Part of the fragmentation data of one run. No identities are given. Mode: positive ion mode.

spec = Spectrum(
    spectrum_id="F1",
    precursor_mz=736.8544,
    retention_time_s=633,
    mass=np.array([158.9648, 197.9722, 226.9505, 265.9652, 318.9535, 336.9362, 362.9238, 364.9260, 396.9177, 420.8845, 430.9205, 462.7685, 468.8938, 495.5709, 498.9028, 566.8919, 634.8835, 702.8611]),
    y=np.array([190, 150, 1000, 148, 119, 150, 229, 138, 136, 138, 319, 129, 119, 129, 300, 117, 205, 183])
)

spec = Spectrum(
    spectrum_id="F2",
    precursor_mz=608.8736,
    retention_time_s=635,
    mass=np.array([107.9658, 123.0386, 200.9509, 226.9520, 243.1115, 243.9367, 265.9573, 268.9568, 279.1216, 294.9458, 297.0359, 314.7407, 336.9286, 404.9137, 432.9068, 449.9241, 469.9103, 515.8896]),
    y=np.array([186, 189, 1000, 987, 176, 141, 330, 151, 167, 154, 218, 163, 952, 574, 212, 151, 160, 157])
)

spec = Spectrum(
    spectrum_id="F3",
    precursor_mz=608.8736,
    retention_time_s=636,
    mass=np.array([107.9621, 129.9858, 158.9654, 197.9764, 200.9516, 201.9577, 226.9495, 265.9592, 268.9432, 269.9428, 282.3173, 283.9649, 293.1501, 310.9229, 336.9295, 378.8929, 430.9152, 587.3856]),
    y=np.array([89, 142, 208, 119, 1000, 163, 361, 139, 96, 99, 86, 81, 112, 104, 119, 86, 92, 97])
)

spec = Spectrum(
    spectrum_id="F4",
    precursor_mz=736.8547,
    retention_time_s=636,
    mass=np.array([158.9633, 223.1199, 226.9496, 238.1515, 242.9265, 294.9454, 324.1503, 362.9282, 430.9126, 461.8196, 461.9137, 463.1635, 495.5619, 498.9051, 566.8911, 582.3464, 634.8892, 635.8868]),
    y=np.array([271, 157, 1000, 194, 214, 174, 161, 408, 682, 211, 187, 161, 378, 358, 181, 177, 241, 171])
)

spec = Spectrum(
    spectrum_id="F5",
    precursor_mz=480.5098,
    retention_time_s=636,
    mass=np.array([158.9692, 211.0344, 226.9488, 256.2702, 320.8729, 352.9557, 394.2388, 407.2062, 409.2127, 478.2061]),
    y=np.array([1000, 581, 758, 935, 484, 726, 774, 661, 597, 452])
)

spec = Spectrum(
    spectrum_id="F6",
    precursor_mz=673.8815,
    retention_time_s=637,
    mass=np.array([129.9876, 132.9830, 200.9540, 226.9515, 227.9538, 242.9304, 243.9366, 264.9175, 265.9631, 267.9584, 336.9286, 363.9316, 401.9364, 403.0282, 424.1787, 430.9055, 443.8971, 514.8979]),
    y=np.array([141, 183, 794, 1000, 133, 138, 146, 151, 580, 130, 632, 130, 167, 130, 172, 240, 177, 136])
)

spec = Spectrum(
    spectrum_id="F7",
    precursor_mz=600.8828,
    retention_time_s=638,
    mass=np.array([129.9892, 158.9643, 200.9526, 226.9484, 243.9403, 259.9196, 283.9706, 294.9409, 326.8852, 356.9363, 362.9249, 379.9227, 430.9124, 431.9213, 447.9004, 465.1770, 499.9142, 564.3552]),
    y=np.array([191, 283, 118, 1000, 131, 120, 123, 152, 126, 126, 531, 144, 448, 115, 118, 141, 167, 131])
)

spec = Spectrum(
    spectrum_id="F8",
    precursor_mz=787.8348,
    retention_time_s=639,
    mass=np.array([158.9638, 200.9429, 216.9180, 226.9528, 242.9171, 244.0985, 258.2177, 265.9590, 295.9795, 328.8841, 362.9296, 378.9171, 430.9081, 446.8792, 447.8961, 465.2354, 469.9348, 785.4195]),
    y=np.array([230, 141, 321, 1000, 402, 139, 144, 166, 191, 150, 371, 150, 233, 175, 357, 152, 208, 163])
)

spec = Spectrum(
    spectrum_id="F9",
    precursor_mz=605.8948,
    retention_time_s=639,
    mass=np.array([129.9867, 140.0290, 158.9626, 200.9486, 226.9472, 227.9512, 240.9620, 245.0728, 265.9632, 305.9713, 336.9172, 369.1984, 378.8940, 415.2018, 437.1841, 535.1953, 567.2361, 603.4106]),
    y=np.array([229, 173, 538, 1000, 884, 159, 196, 153, 744, 166, 322, 312, 206, 189, 163, 169, 166, 153])
)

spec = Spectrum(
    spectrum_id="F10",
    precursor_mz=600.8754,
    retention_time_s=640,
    mass=np.array([158.9610, 195.0975, 200.9449, 226.9506, 227.9480, 243.9357, 258.9154, 260.8693, 294.9341, 336.9271, 362.9236, 366.9113, 430.9110, 436.8732, 437.8804, 498.8997, 499.9390, 532.3583]),
    y=np.array([326, 108, 126, 1000, 179, 115, 151, 163, 211, 115, 245, 115, 335, 126, 110, 183, 140, 112])
)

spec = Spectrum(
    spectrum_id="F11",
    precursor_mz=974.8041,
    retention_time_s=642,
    mass=np.array([158.9627, 226.9496, 229.0599, 265.9586, 362.9291, 430.9143, 432.9460, 494.5708, 495.5663, 498.9052, 504.2461, 566.8907, 567.8810, 634.8808, 685.2068, 702.8709, 702.9758, 770.8445]),
    y=np.array([286, 937, 214, 307, 413, 874, 172, 434, 560, 1000, 166, 666, 199, 340, 160, 352, 163, 295])
)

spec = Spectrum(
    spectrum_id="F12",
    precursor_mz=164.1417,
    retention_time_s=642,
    mass=np.array([94.0633, 105.0446, 107.0707, 120.0792, 120.1032, 121.0856, 133.9002, 134.0953, 135.1030, 135.9554, 136.0203, 136.1121, 146.0950, 148.1155, 149.1180, 150.0837, 150.1178, 164.1440]),
    y=np.array([72, 104, 130, 321, 143, 104, 90, 1000, 924, 74, 80, 108, 90, 219, 255, 98, 147, 267])
)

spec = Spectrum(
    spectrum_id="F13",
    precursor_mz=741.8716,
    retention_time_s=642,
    mass=np.array([129.9852, 151.1315, 158.9635, 200.9499, 226.9501, 265.9618, 333.9497, 336.9250, 336.9648, 362.9302, 401.9467, 404.9172, 469.9261, 472.8962, 498.9081, 514.9385, 555.7525, 647.8922]),
    y=np.array([284, 179, 476, 182, 1000, 453, 267, 720, 166, 186, 270, 301, 199, 172, 166, 206, 199, 166])
)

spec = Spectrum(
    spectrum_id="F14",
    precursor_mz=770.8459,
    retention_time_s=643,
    mass=np.array([158.9663, 226.9523, 294.9422, 362.9273, 363.9216, 430.9186, 431.9207, 498.9076, 566.9044]),
    y=np.array([62, 1000, 104, 376, 61, 277, 54, 120, 74])
)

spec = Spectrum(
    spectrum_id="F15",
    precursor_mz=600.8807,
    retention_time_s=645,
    mass=np.array([158.9652, 190.9162, 226.9517, 228.7774, 294.9410, 362.9264, 364.9443, 394.3149, 404.9254, 420.8988, 430.9178, 434.8915, 498.9017, 566.8914, 567.8392, 567.8962, 583.9050, 599.1567]),
    y=np.array([312, 108, 1000, 101, 258, 433, 134, 119, 148, 101, 600, 141, 276, 368, 103, 110, 112, 117])
)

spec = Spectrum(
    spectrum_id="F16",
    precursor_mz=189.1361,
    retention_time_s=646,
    mass=np.array([102.9473, 134.0961, 135.1101, 137.0855, 146.0806, 149.1188, 150.1252, 159.1022, 160.1155, 173.1037, 174.1106]),
    y=np.array([120, 1000, 159, 123, 94, 529, 218, 149, 130, 136, 201])
)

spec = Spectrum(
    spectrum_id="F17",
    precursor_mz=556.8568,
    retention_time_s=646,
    mass=np.array([122.9509, 136.0552, 153.0582, 158.9633, 200.9533, 214.9847, 216.9237, 217.0791, 226.9522, 230.9433, 232.9255, 274.8798, 287.1464, 351.0030, 370.9317, 379.2262, 431.9197, 491.2193]),
    y=np.array([155, 128, 130, 416, 258, 139, 139, 193, 1000, 114, 174, 152, 106, 114, 133, 103, 136, 128])
)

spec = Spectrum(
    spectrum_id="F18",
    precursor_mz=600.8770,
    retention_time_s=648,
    mass=np.array([158.9655, 159.9669, 200.9492, 226.9506, 227.9588, 242.9171, 265.9586, 294.9364, 336.9261, 362.9287, 378.9007, 420.8814, 430.9183, 437.8754, 498.8964, 559.0416, 566.8880, 598.3906]),
    y=np.array([442, 121, 123, 1000, 112, 119, 112, 272, 229, 470, 116, 136, 446, 123, 229, 119, 119, 132])
)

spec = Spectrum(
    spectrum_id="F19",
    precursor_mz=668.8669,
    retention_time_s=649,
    mass=np.array([158.9631, 226.9489, 261.1012, 265.9570, 294.9384, 319.1087, 361.2424, 362.9234, 364.9285, 430.9067, 465.2074, 491.9135, 498.9089, 500.5006, 530.8472, 566.8943, 598.8430, 666.2520]),
    y=np.array([769, 1000, 182, 151, 351, 154, 166, 452, 274, 622, 148, 172, 191, 154, 163, 219, 163, 166])
)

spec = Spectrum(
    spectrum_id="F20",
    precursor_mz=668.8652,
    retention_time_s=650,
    mass=np.array([158.9659, 200.9478, 226.9482, 242.9277, 259.9187, 352.8558, 352.9044, 362.9265, 364.9330, 399.1311, 430.9138, 431.9078, 498.8984, 499.9123, 566.8906, 611.8636, 634.8745, 640.8349]),
    y=np.array([302, 214, 1000, 190, 210, 180, 207, 532, 210, 197, 790, 237, 230, 163, 366, 241, 247, 207])
)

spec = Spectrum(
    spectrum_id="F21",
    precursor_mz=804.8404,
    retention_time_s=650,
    mass=np.array([158.9605, 226.9488, 227.9463, 311.0047, 362.9244, 394.8694, 430.9160, 431.9297, 471.4503, 498.8963, 540.8931, 566.8797, 582.8895, 634.8674, 634.9088, 635.9021, 770.8758, 770.9561]),
    y=np.array([226, 1000, 178, 130, 201, 138, 278, 130, 133, 418, 213, 258, 130, 135, 150, 195, 188, 163])
)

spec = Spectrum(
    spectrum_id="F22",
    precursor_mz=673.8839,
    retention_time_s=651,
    mass=np.array([130.9928, 158.9628, 160.9666, 197.9793, 200.9498, 201.9536, 216.9308, 226.9502, 265.9609, 294.9361, 298.9142, 311.9390, 333.9636, 336.9246, 393.3788, 404.9261, 431.1143, 472.8947]),
    y=np.array([174, 396, 174, 205, 655, 208, 198, 1000, 826, 174, 167, 174, 201, 317, 184, 218, 195, 276])
)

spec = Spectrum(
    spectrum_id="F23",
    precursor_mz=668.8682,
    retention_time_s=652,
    mass=np.array([158.9633, 226.9492, 227.9554, 295.9402, 302.1523, 362.9231, 364.9339, 397.8940, 400.9208, 430.9131, 431.9212, 432.9619, 465.0579, 498.9001, 499.8931, 566.9022, 635.8608, 665.1779]),
    y=np.array([353, 1000, 234, 127, 132, 545, 154, 135, 149, 733, 127, 130, 132, 275, 138, 397, 138, 132])
)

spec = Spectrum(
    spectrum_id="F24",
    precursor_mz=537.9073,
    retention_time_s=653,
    mass=np.array([106.9536, 129.9883, 158.9664, 166.0911, 197.9688, 198.9741, 200.9531, 226.9514, 254.2822, 265.9618, 267.9525, 282.3314, 299.3027, 325.0368, 352.8444, 375.9438, 410.2329, 536.3201]),
    y=np.array([141, 445, 291, 181, 321, 181, 1000, 465, 137, 428, 157, 171, 134, 134, 137, 144, 191, 187])
)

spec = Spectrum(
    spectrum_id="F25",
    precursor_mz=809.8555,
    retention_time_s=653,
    mass=np.array([150.1275, 151.1319, 197.0781, 226.9483, 264.9476, 265.9665, 336.9286, 347.2962, 352.8979, 362.9276, 401.9387, 404.9244, 430.9187, 445.9804, 469.9289, 622.3757, 647.8735, 787.8765]),
    y=np.array([140, 142, 138, 1000, 172, 459, 543, 145, 145, 167, 172, 159, 319, 155, 188, 172, 138, 174])
)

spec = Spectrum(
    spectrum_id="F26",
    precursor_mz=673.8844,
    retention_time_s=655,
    mass=np.array([129.9882, 158.9664, 197.9709, 200.9528, 226.9553, 265.9624, 284.9133, 319.1873, 333.2740, 336.9326, 362.9335, 378.9147, 401.9328, 404.9166, 420.9086, 430.9163, 629.4683, 671.5115]),
    y=np.array([154, 160, 211, 1000, 493, 436, 248, 148, 165, 501, 202, 154, 160, 174, 165, 296, 145, 174])
)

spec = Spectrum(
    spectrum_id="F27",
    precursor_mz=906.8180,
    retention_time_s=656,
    mass=np.array([153.0496, 158.9666, 226.9534, 259.9132, 294.9421, 362.9305, 430.9185, 431.9345, 498.9087, 499.9070, 566.8948, 567.9126, 634.8945, 704.9142, 770.8597, 903.7382, 904.7274, 906.8203]),
    y=np.array([79, 177, 544, 70, 81, 432, 1000, 98, 379, 101, 297, 74, 95, 67, 98, 251, 122, 72])
)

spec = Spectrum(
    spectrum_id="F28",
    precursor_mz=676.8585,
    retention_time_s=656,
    mass=np.array([200.9565, 226.9532, 265.9635, 270.0039, 271.0252, 294.9442, 336.9253, 362.9318, 401.9459, 404.9153, 430.9156, 444.9035, 469.9615, 498.8955, 511.9182, 540.8975, 583.8746, 670.1777]),
    y=np.array([308, 997, 1000, 171, 225, 254, 860, 244, 206, 736, 270, 197, 206, 171, 336, 324, 190, 178])
)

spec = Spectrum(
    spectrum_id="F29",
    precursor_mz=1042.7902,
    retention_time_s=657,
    mass=np.array([129.9867, 158.9613, 226.9535, 362.9256, 404.9083, 430.9184, 498.9043, 566.8967, 634.8751, 635.9129, 636.9211, 689.4280, 702.8659, 703.8766, 770.8572, 771.8630, 838.8423, 904.7619]),
    y=np.array([188, 263, 792, 431, 188, 413, 558, 1000, 552, 220, 217, 199, 451, 303, 306, 272, 355, 208])
)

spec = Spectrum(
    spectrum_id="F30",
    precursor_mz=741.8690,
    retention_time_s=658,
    mass=np.array([150.1203, 158.9646, 200.9517, 226.9499, 242.9296, 265.9617, 294.9452, 333.9626, 336.9260, 362.9316, 404.9114, 430.9212, 469.9339, 540.8720, 588.2735, 608.8806, 650.9048, 695.4662]),
    y=np.array([190, 341, 733, 1000, 325, 543, 248, 170, 872, 363, 334, 196, 177, 177, 209, 187, 193, 174])
)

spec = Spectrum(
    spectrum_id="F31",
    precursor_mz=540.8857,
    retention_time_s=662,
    mass=np.array([134.9997, 158.9602, 160.9688, 200.9529, 226.9475, 231.1317, 242.9190, 243.9364, 265.9572, 268.9327, 270.9763, 309.1118, 336.9276, 337.9391, 362.9170, 404.9069, 404.9365, 444.9166]),
    y=np.array([135, 151, 133, 1000, 311, 145, 148, 122, 617, 163, 168, 122, 406, 181, 179, 122, 151, 143])
)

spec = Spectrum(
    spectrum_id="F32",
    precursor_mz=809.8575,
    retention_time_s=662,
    mass=np.array([150.1264, 197.9708, 226.9486, 265.9615, 266.9567, 269.9730, 333.9484, 336.9253, 362.9226, 401.9328, 404.9124, 430.9056, 432.9171, 469.9240, 472.9009, 511.8988, 542.9294, 566.8843]),
    y=np.array([294, 202, 1000, 418, 169, 181, 306, 341, 178, 261, 163, 166, 166, 255, 240, 273, 175, 359])
)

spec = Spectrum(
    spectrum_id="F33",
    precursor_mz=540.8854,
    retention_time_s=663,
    mass=np.array([129.9858, 130.9843, 134.9976, 158.9645, 197.9711, 198.9496, 200.9476, 201.9548, 226.9481, 235.1248, 244.9512, 249.0360, 267.9791, 282.3017, 404.9171, 415.2909, 475.3386, 539.3191]),
    y=np.array([84, 79, 76, 149, 91, 83, 1000, 98, 98, 91, 81, 76, 98, 103, 83, 81, 76, 78])
)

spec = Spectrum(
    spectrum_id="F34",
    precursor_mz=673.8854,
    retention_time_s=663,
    mass=np.array([129.9889, 135.0785, 158.9602, 197.9711, 200.9478, 217.1037, 226.9494, 227.9492, 242.9221, 265.9602, 268.9377, 333.9417, 336.9241, 380.9536, 399.1151, 423.9253, 430.9146, 670.5790]),
    y=np.array([197, 167, 305, 177, 1000, 207, 928, 249, 236, 728, 305, 177, 830, 171, 174, 193, 184, 171])
)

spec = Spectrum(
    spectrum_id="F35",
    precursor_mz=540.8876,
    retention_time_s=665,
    mass=np.array([130.9917, 158.9608, 195.0671, 197.9742, 198.9808, 200.9535, 226.9527, 230.0504, 243.9371, 265.9624, 282.2729, 309.1057, 310.9279, 341.1489, 400.1779, 474.2768, 538.5945, 539.2623]),
    y=np.array([186, 200, 186, 173, 220, 1000, 312, 214, 169, 234, 176, 230, 153, 159, 180, 210, 186, 149])
)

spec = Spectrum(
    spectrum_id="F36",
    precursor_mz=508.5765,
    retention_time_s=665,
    mass=np.array([140.9539, 158.9638, 200.9479, 226.9513, 249.1526, 254.2771, 261.1010, 269.9410, 299.9166, 309.9846, 314.9025, 330.8797, 336.1826, 350.1957, 385.1063, 459.4630, 506.5536, 508.5776]),
    y=np.array([94, 196, 87, 157, 117, 102, 83, 87, 89, 109, 93, 81, 91, 76, 124, 81, 81, 1000])
)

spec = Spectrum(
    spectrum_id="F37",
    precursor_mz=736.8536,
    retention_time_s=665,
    mass=np.array([158.9637, 226.9512, 265.9669, 362.8635, 362.9247, 363.9395, 366.1844, 401.9402, 424.2421, 430.9098, 431.9109, 444.9017, 498.8983, 566.8867, 598.8647, 600.4486, 634.8704, 734.6055]),
    y=np.array([284, 1000, 102, 144, 503, 99, 115, 115, 111, 361, 147, 124, 183, 178, 133, 142, 144, 113])
)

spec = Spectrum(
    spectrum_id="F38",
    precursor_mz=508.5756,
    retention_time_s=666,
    mass=np.array([129.9883, 158.9669, 200.9627, 218.9115, 220.8918, 226.9551, 230.9240, 242.8446, 243.9313, 256.2967, 263.1668, 332.8343, 371.1559, 399.2872, 442.1564, 505.0170, 506.3405, 508.5822]),
    y=np.array([121, 98, 77, 121, 117, 190, 84, 111, 107, 90, 105, 86, 188, 75, 79, 75, 90, 1000])
)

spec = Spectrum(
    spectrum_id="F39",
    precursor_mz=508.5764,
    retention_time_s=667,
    mass=np.array([106.9591, 120.9877, 158.9846, 174.0995, 200.9513, 226.9475, 243.9316, 270.3114, 279.1252, 319.1872, 371.1565, 473.3164, 503.5072, 503.9896, 505.0714, 506.2842, 506.5574, 508.5813]),
    y=np.array([103, 103, 122, 73, 90, 176, 73, 110, 82, 68, 73, 108, 71, 63, 66, 92, 71, 1000])
)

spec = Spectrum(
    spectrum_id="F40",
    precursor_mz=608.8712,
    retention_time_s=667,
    mass=np.array([129.9910, 158.9642, 200.9524, 226.9474, 265.9615, 268.9385, 270.9794, 294.9441, 311.9227, 336.9249, 362.9236, 401.9329, 404.8307, 404.9203, 429.9969, 469.9236, 471.9146, 499.3226]),
    y=np.array([168, 269, 583, 421, 234, 190, 168, 193, 215, 1000, 228, 237, 193, 490, 196, 358, 199, 184])
)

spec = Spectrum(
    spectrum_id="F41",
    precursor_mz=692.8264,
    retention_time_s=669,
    mass=np.array([200.9474, 216.9243, 217.0815, 226.9496, 263.1579, 265.9598, 294.9377, 340.9703, 352.8996, 353.9389, 362.9290, 404.9111, 409.1591, 420.8862, 430.9253, 540.9154, 570.8615, 624.5543]),
    y=np.array([222, 247, 114, 1000, 126, 141, 235, 123, 278, 155, 170, 233, 114, 126, 182, 117, 121, 114])
)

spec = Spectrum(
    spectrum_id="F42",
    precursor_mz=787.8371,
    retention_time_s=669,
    mass=np.array([158.9630, 200.9453, 226.9507, 242.9238, 243.9394, 294.9316, 362.9284, 363.9534, 378.9038, 379.9136, 430.9116, 431.9363, 443.9128, 447.9068, 474.8945, 498.9035, 509.2493, 784.4835]),
    y=np.array([390, 166, 1000, 153, 253, 224, 140, 148, 214, 419, 190, 161, 148, 237, 166, 245, 142, 142])
)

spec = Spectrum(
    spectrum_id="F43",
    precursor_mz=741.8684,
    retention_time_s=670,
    mass=np.array([90.9757, 129.9889, 150.1372, 158.9622, 200.9527, 226.9514, 246.1536, 265.9601, 268.9625, 294.9484, 336.9298, 373.0387, 401.9434, 403.9434, 404.9159, 469.9295, 498.9105, 582.8791]),
    y=np.array([120, 135, 157, 297, 186, 1000, 117, 264, 153, 133, 667, 131, 182, 124, 140, 160, 117, 162])
)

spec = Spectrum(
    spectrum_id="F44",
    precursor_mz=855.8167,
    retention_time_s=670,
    mass=np.array([158.9633, 226.9516, 265.9570, 294.9420, 362.9200, 378.9089, 430.9164, 432.9208, 446.9083, 447.9084, 498.8987, 514.9020, 515.8974, 566.8875, 651.8693, 742.8847, 744.8734, 852.7100]),
    y=np.array([165, 1000, 162, 185, 283, 211, 332, 153, 162, 211, 269, 176, 156, 211, 165, 165, 168, 179])
)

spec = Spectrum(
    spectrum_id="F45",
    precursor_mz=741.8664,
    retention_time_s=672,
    mass=np.array([90.9775, 122.9223, 200.9508, 226.9525, 265.9613, 267.9716, 294.2417, 329.2442, 335.0693, 336.9251, 362.9308, 363.9241, 401.9379, 404.9156, 472.8976, 498.9068, 573.1812, 605.9216]),
    y=np.array([146, 156, 226, 1000, 730, 175, 143, 191, 140, 315, 199, 366, 194, 555, 296, 229, 164, 140])
)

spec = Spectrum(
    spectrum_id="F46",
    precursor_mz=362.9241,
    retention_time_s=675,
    mass=np.array([90.9768, 156.9465, 158.9634, 158.9851, 159.9678, 176.9911, 177.9720, 186.1294, 226.8676, 226.9526, 230.0574, 230.2434, 232.0589, 243.0674, 307.1496]),
    y=np.array([173, 65, 1000, 234, 102, 83, 86, 73, 71, 88, 84, 52, 69, 90, 98])
)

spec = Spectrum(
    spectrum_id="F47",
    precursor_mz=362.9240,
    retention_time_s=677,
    mass=np.array([90.9800, 150.1309, 158.9650, 159.9628, 160.0861, 161.0166, 162.0182, 184.9881, 230.0657, 232.0741, 240.0569, 297.0183, 300.2857, 307.2298, 344.2331, 347.1860, 353.9567, 358.2155]),
    y=np.array([168, 131, 1000, 284, 106, 126, 119, 128, 119, 133, 161, 133, 99, 165, 131, 84, 64, 59])
)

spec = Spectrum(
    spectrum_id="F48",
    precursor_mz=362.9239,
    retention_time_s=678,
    mass=np.array([90.9785, 158.9627, 159.9650, 212.0454, 226.9496, 230.0606, 231.0682, 232.0580, 240.0540, 242.0504, 279.8060, 360.1423, 361.2838]),
    y=np.array([492, 1000, 169, 163, 502, 292, 156, 322, 173, 64, 203, 132, 139])
)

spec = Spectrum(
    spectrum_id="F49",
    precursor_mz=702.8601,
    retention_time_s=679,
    mass=np.array([158.9634, 226.9512, 294.9424, 362.9272, 430.9153]),
    y=np.array([81, 1000, 91, 251, 108])
)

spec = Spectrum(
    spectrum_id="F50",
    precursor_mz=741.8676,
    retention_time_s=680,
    mass=np.array([158.9675, 200.9485, 226.9526, 227.9653, 239.9768, 243.9487, 265.9684, 294.9446, 336.9297, 362.9306, 364.9239, 373.1706, 401.9326, 404.9151, 514.9136, 515.8842, 570.8594, 634.8801]),
    y=np.array([146, 287, 1000, 161, 133, 146, 508, 138, 510, 203, 144, 141, 182, 285, 208, 146, 136, 154])
)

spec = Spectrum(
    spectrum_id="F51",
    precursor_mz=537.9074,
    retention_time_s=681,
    mass=np.array([129.9864, 158.9626, 197.9763, 197.9973, 200.9531, 211.1098, 226.9525, 254.2886, 258.0696, 265.1124, 265.9665, 266.9529, 283.3183, 301.2196, 336.9299, 340.9016, 403.2364, 536.2363]),
    y=np.array([461, 400, 305, 238, 1000, 156, 151, 133, 133, 120, 241, 141, 138, 159, 138, 146, 126, 128])
)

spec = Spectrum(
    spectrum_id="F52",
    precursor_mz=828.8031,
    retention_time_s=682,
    mass=np.array([158.9609, 226.9510, 227.9590, 265.9617, 301.2127, 352.9016, 362.9261, 404.9196, 418.9528, 420.8813, 447.8983, 472.9008, 505.3376, 561.4587, 571.4768, 676.8303, 770.8521, 826.6934]),
    y=np.array([286, 1000, 472, 296, 292, 488, 412, 518, 261, 538, 292, 472, 266, 261, 271, 292, 337, 628])
)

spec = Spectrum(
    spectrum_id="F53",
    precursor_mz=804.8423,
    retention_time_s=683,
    mass=np.array([158.9633, 226.9495, 227.9550, 294.9451, 297.9482, 354.8952, 362.9303, 392.9398, 430.9130, 436.8598, 488.8622, 498.9012, 566.8989, 573.1713, 634.8955, 702.8585, 702.9019, 801.6856]),
    y=np.array([405, 1000, 103, 91, 93, 103, 242, 93, 372, 112, 93, 196, 302, 91, 186, 93, 157, 157])
)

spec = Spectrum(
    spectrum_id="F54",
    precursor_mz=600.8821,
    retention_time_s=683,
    mass=np.array([136.0482, 158.9631, 172.9649, 226.9520, 227.9501, 242.9264, 294.9415, 294.9671, 315.1200, 336.9309, 362.9349, 430.9133, 432.9212, 498.5411, 498.9054, 560.4777, 569.3279, 598.5902]),
    y=np.array([73, 133, 52, 1000, 78, 112, 97, 64, 51, 64, 169, 384, 57, 80, 169, 49, 61, 57])
)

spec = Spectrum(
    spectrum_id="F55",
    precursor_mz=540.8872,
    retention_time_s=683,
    mass=np.array([129.9882, 175.9352, 197.9734, 200.9512, 226.9525, 227.9523, 230.9266, 239.9639, 243.9360, 263.1295, 265.9626, 282.3107, 336.9319, 362.7402, 362.9222, 403.2120, 492.5478, 539.2587]),
    y=np.array([367, 134, 210, 1000, 408, 129, 124, 117, 105, 100, 286, 122, 191, 105, 150, 93, 126, 107])
)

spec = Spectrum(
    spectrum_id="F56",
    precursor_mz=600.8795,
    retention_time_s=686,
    mass=np.array([158.9789, 200.9740, 226.9737, 235.1536, 271.0079, 294.9737, 296.9684, 307.1721, 336.9492, 345.1974, 362.9604, 404.9574, 430.9595, 431.0291, 498.9549, 515.9262, 560.1719, 598.3978]),
    y=np.array([381, 206, 1000, 125, 130, 191, 119, 96, 102, 92, 677, 94, 357, 98, 123, 94, 94, 121])
)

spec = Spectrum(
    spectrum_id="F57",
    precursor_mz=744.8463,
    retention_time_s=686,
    mass=np.array([197.9900, 226.9740, 265.9875, 336.9605, 362.9695, 401.9818, 402.9893, 404.9580, 430.9570, 469.9682, 472.8468, 472.9478, 537.9639, 540.9462, 583.9531, 608.9566, 609.0585, 655.2892]),
    y=np.array([205, 1000, 305, 329, 202, 377, 336, 757, 192, 370, 178, 414, 205, 411, 182, 233, 216, 178])
)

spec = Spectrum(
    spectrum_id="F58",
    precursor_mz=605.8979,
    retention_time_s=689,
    mass=np.array([123.0477, 129.9941, 158.9714, 197.9857, 200.9630, 226.9648, 265.9765, 266.9824, 272.9209, 295.0732, 303.0060, 336.9448, 362.9421, 364.9684, 367.9210, 419.1287, 440.9810, 559.4893]),
    y=np.array([139, 267, 121, 208, 1000, 285, 463, 110, 107, 116, 107, 288, 258, 130, 112, 126, 160, 112])
)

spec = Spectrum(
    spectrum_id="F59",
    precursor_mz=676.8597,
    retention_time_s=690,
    mass=np.array([197.9715, 226.9538, 242.9316, 243.9470, 265.9638, 268.9389, 271.0612, 299.1908, 310.9090, 336.9288, 362.9298, 404.9214, 405.9095, 430.9148, 469.9188, 472.9066, 498.9062, 540.9062]),
    y=np.array([191, 656, 178, 185, 678, 194, 188, 194, 188, 1000, 487, 392, 204, 283, 233, 309, 204, 357])
)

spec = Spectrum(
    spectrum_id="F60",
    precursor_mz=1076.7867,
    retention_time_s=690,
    mass=np.array([158.9638, 173.0763, 226.9520, 266.9777, 362.9344, 378.9000, 430.9233, 534.2236, 566.8707, 838.8902, 906.8292, 974.7888, 974.8589, 1008.7021, 1009.3351, 1042.8207, 1053.7877, 1076.7806]),
    y=np.array([328, 148, 1000, 170, 123, 123, 217, 133, 123, 116, 126, 130, 126, 121, 128, 138, 130, 135])
)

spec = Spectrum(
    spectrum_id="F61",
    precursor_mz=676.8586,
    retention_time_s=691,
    mass=np.array([158.9666, 200.9551, 226.9560, 265.9692, 336.9358, 337.9410, 362.9334, 364.9279, 402.9539, 404.9246, 405.9037, 449.1689, 469.9390, 472.9132, 540.9019, 546.0217, 609.8836, 673.2572]),
    y=np.array([164, 483, 889, 270, 381, 153, 336, 339, 156, 1000, 167, 153, 186, 292, 317, 150, 175, 156])
)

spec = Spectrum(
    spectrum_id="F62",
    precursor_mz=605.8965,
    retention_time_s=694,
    mass=np.array([129.9946, 158.9716, 176.9866, 200.9634, 226.9646, 265.9770, 267.0811, 267.9861, 268.9644, 294.9648, 336.9452, 375.9481, 378.9137, 378.9397, 402.9465, 429.0115, 447.9449, 539.3206]),
    y=np.array([200, 214, 133, 948, 1000, 829, 154, 139, 133, 133, 296, 156, 136, 168, 177, 151, 220, 148])
)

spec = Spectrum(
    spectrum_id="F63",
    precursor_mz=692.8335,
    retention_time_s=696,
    mass=np.array([158.9762, 200.9628, 216.9330, 218.9339, 226.9657, 284.9282, 309.2975, 336.9442, 352.9185, 362.9547, 363.9456, 401.9625, 420.9194, 472.9314, 540.9340, 570.9457, 689.5444, 689.6176]),
    y=np.array([220, 264, 129, 191, 1000, 140, 118, 216, 329, 196, 129, 118, 182, 131, 149, 133, 147, 138])
)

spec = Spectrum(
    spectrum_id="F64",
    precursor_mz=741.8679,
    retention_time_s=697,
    mass=np.array([200.9706, 226.9692, 244.1680, 265.9839, 266.9886, 294.9781, 321.0288, 333.9758, 336.9548, 362.9590, 378.9255, 404.9538, 469.9700, 472.9364, 490.9395, 540.9375, 641.2021, 737.9288]),
    y=np.array([454, 510, 163, 457, 329, 157, 196, 172, 1000, 406, 160, 350, 243, 243, 160, 202, 178, 157])
)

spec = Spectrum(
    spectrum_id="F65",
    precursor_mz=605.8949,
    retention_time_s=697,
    mass=np.array([129.9979, 144.0854, 148.0045, 150.1429, 174.9459, 176.9497, 197.9913, 200.9724, 226.9690, 227.1227, 255.1488, 265.9845, 266.9984, 294.9671, 405.3637, 434.9236, 603.4531, 603.5211]),
    y=np.array([134, 155, 111, 129, 115, 139, 219, 492, 859, 113, 136, 1000, 122, 111, 111, 111, 153, 167])
)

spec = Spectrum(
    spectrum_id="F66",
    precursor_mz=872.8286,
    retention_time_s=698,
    mass=np.array([158.9799, 226.9752, 294.9728, 362.9641, 430.9568, 432.9858, 465.2689, 498.9507, 566.9396, 615.9445, 620.5914, 634.9443, 702.9341, 703.4429, 760.9268, 770.9219, 800.7606, 838.9179]),
    y=np.array([283, 1000, 214, 211, 301, 157, 135, 216, 207, 130, 130, 238, 146, 173, 121, 281, 121, 144])
)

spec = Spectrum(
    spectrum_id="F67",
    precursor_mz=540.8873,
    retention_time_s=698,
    mass=np.array([90.9812, 130.0025, 158.9817, 195.1132, 197.9956, 200.9753, 201.0063, 226.9726, 243.9635, 265.9915, 267.1066, 270.3038, 277.2092, 364.3291, 370.9194, 375.2134, 465.2903, 538.4355]),
    y=np.array([100, 114, 174, 135, 87, 1000, 120, 224, 89, 89, 93, 93, 91, 114, 106, 106, 100, 91])
)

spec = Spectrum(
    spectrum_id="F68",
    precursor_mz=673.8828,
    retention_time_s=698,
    mass=np.array([158.9814, 198.9826, 200.9749, 226.9739, 227.9819, 256.9936, 265.9883, 266.9844, 283.2798, 336.9615, 337.9619, 362.9490, 362.9742, 369.2310, 377.3677, 441.3459, 559.9269, 583.9626]),
    y=np.array([196, 169, 611, 1000, 334, 193, 798, 289, 163, 539, 169, 274, 259, 181, 187, 175, 169, 175])
)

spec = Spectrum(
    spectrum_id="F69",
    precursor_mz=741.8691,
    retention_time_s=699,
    mass=np.array([129.9976, 158.9778, 198.0012, 198.9798, 200.9762, 226.9751, 242.9480, 265.9875, 266.7001, 310.9438, 333.9928, 336.9628, 362.9705, 367.0428, 401.9798, 430.9503, 430.9727, 571.9435]),
    y=np.array([161, 324, 179, 201, 170, 1000, 182, 984, 182, 207, 157, 704, 611, 164, 278, 256, 161, 161])
)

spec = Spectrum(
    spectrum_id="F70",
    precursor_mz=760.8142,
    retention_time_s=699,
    mass=np.array([135.0124, 158.9834, 200.9730, 216.9448, 226.9724, 271.0045, 294.9703, 313.1518, 336.9619, 352.9270, 362.9646, 420.9226, 422.9471, 430.9659, 442.6640, 472.9500, 488.9200, 540.9517]),
    y=np.array([175, 243, 444, 156, 1000, 161, 235, 140, 373, 201, 267, 458, 143, 177, 159, 148, 220, 159])
)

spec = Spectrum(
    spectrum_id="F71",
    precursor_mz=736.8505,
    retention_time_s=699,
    mass=np.array([195.7673, 226.9785, 294.9688, 362.9694, 363.9714, 426.3544, 430.9637, 466.2855, 498.9629, 566.9587, 567.9611, 568.9718, 634.9467, 634.9902, 635.9763, 694.9440, 702.9565, 703.9343]),
    y=np.array([103, 1000, 114, 386, 95, 94, 304, 94, 195, 169, 117, 91, 155, 118, 136, 103, 98, 126])
)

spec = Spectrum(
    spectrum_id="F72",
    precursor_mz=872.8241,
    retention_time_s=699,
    mass=np.array([90.9902, 158.9802, 159.9831, 226.9778, 294.9694, 362.9713, 430.9618, 431.9681, 446.4939, 447.9544, 469.9889, 498.9684, 502.2735, 566.9446, 634.9530, 637.5231, 702.9490, 869.8190]),
    y=np.array([136, 99, 109, 1000, 138, 219, 277, 156, 97, 121, 99, 202, 99, 103, 132, 132, 202, 125])
)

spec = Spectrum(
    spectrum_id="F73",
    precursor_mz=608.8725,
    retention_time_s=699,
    mass=np.array([165.0677, 200.9742, 226.9744, 235.1786, 265.9930, 266.9979, 297.0239, 333.9925, 336.9659, 337.9928, 362.9738, 403.0354, 404.9677, 406.9807, 447.9482, 472.9629, 606.4526, 606.6242]),
    y=np.array([199, 533, 876, 203, 351, 203, 196, 251, 1000, 192, 306, 354, 258, 210, 258, 282, 206, 189])
)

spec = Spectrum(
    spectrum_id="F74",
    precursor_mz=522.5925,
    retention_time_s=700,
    mass=np.array([121.9807, 158.9840, 159.9877, 179.1195, 184.9978, 198.2424, 200.9797, 226.9809, 252.9329, 254.9024, 257.1603, 267.1595, 317.2485, 342.9764, 489.3507, 517.4316, 520.3241, 520.4058]),
    y=np.array([585, 1000, 443, 396, 490, 349, 368, 736, 340, 406, 387, 556, 358, 245, 528, 217, 207, 349])
)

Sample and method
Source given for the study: Scleractinia
Acquired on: maXis
Preparation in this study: Scrapings from ARMS units extracted and analysed by LC-MS/MS on a Bruker maXis qTOF.
Setting: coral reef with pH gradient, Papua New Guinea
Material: ARMS unit scrapings
Method: maXis qTOF LC-MS
Data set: Papua New Guinea pH gradient ARMS
MassIVE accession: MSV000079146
